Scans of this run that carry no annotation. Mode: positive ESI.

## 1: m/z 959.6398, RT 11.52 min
87.0444   32
417.2415   43
475.2776   37
533.3287   27
534.3344   29
649.4080   36
679.4704   30
707.4583   42
823.5466   56
881.5667   31
957.1584   52
957.6601   40
959.6409   1000

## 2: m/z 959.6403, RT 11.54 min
87.0440   33
200.1225   46
244.1658   28
475.2934   31
533.3197   24
591.3593   34
649.4142   26
707.4454   56
765.5063   41
766.5104   48
957.1402   24
957.6740   23
959.6377   1000

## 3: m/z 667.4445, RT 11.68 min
423.2682   40
505.3386   32
525.3582   32
533.3262   42
648.6182   34
651.7607   76
665.5492   36
667.4460   1000

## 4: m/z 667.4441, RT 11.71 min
380.2481   28
389.2531   24
409.2693   30
452.2819   27
568.3687   23
591.3681   26
651.4347   30
651.7704   62
652.1043   50
665.5370   34
667.4509   1000

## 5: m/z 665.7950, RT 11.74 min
394.7519   302
409.2741   341
452.2891   494
467.3118   380
533.3246   431
651.4374   678
651.7714   1000
652.0979   486

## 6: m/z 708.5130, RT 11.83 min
365.1404   62
439.2018   114
495.1814   47
495.2656   544
496.2685   207
551.2496   40
551.3298   965
552.3326   411
553.3337   64
607.3909   1000
608.3987   490
609.3975   104
663.4536   843
664.4578   448
665.4650   60
669.4617   44
687.4725   94
705.4731   56
705.8066   63
706.4692   66

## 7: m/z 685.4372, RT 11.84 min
685.4367   1000

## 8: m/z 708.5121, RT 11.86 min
365.1480   46
439.2026   90
440.2088   38
495.2678   667
496.2694   233
551.3261   717
552.3351   286
553.3444   54
554.3449   38
607.3049   47
607.3925   1000
608.3961   378
609.3969   53
663.4557   691
664.4611   322
665.4572   64
687.4769   73
705.4739   85
705.7950   43
706.1213   50
708.5103   50

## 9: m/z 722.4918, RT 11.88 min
148.9975   215
167.0054   20
439.2055   23
495.2651   31
551.3286   62
577.5189   69
597.4846   49
598.4877   22
599.4970   78
600.5024   36
607.3915   56
608.3972   36
667.7894   22
685.4364   1000
686.4400   209
722.4974   26

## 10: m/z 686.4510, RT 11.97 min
356.2196   27
365.2251   22
394.2459   22
423.2651   35
481.3112   25
533.3294   21
559.5175   28
670.7800   62
671.1226   50
671.4551   69
686.4515   1000

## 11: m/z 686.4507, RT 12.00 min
389.2509   35
394.2416   26
417.2426   23
533.3317   35
615.4902   27
670.7859   40
671.1110   44
671.4470   46
686.4518   1000

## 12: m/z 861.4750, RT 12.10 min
583.2457   66
584.2452   25
605.2286   52
606.2356   18
859.4661   29
861.4790   1000

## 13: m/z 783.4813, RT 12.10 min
124.0889   61
148.9933   53
277.1784   50
337.1670   48
657.4702   1000
658.4750   394
659.4708   113
675.4849   78
676.4717   49
783.4785   899

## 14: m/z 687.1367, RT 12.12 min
380.2497   34
409.2738   30
615.4963   90
616.5049   70
670.7840   29
671.1281   30
685.4406   135
687.1343   1000

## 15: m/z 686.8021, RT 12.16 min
97.0652   29
313.2800   32
409.2679   49
496.3424   45
615.4207   29
615.4962   300
616.4991   298
617.5034   50
683.4015   29
684.4107   33
686.8014   1000

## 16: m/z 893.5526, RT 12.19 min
538.2397   25
539.2434   1000
540.2462   395
541.2491   83
542.2253   23
583.2357   28
614.2471   29
615.2580   293
616.2625   123
617.2597   25
893.5595   371

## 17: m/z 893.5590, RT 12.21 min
538.2341   30
539.2424   1000
540.2450   423
541.2516   83
583.2338   51
584.2408   25
614.2496   38
615.2574   263
616.2609   102
617.2619   29
893.5567   381

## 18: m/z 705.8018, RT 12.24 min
365.1422   41
417.2562   37
423.2581   36
475.2790   37
690.1279   39
690.4693   65
690.7881   71
705.8018   1000

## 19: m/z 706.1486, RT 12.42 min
149.0015   44
247.2096   61
365.1382   94
467.3173   52
577.5189   45
706.1470   1000

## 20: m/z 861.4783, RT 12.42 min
323.1990   20
583.2490   85
605.2432   44
861.4795   1000

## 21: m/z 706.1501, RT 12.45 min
351.2240   59
365.1319   152
578.5156   54
679.4525   53
706.1490   1000

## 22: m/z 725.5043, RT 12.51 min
148.9982   1000
150.0005   70
167.0058   160
443.2572   98
575.5075   101
577.4690   70
577.5232   262
578.5123   80
596.4649   67
597.4839   156
598.4863   125
599.4980   394
600.5099   145
685.4360   90
709.4767   157
722.4662   117
723.4866   301
723.5952   95
725.4934   941

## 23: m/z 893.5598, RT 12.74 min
539.2427   1000
540.2468   395
541.2473   60
583.2355   90
584.2440   29
613.2645   33
615.2573   622
616.2634   232
617.2626   54
893.5563   759

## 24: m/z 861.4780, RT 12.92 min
583.2513   106
584.2522   32
605.2281   27
861.4777   1000

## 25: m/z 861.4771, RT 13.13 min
226.9489   7
270.9840   8
325.2135   5
583.2551   118
584.2568   22
585.2618   6
605.2385   37
606.2426   13
607.2478   23
637.4750   16
639.4915   6
859.4588   9
861.4774   1000

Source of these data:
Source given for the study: food metagenome
MS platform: maXis
Material: food and beverage
Extract: ethanol
Method: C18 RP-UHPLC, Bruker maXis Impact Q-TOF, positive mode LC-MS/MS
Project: Global Foodomics dataset 3500
Repository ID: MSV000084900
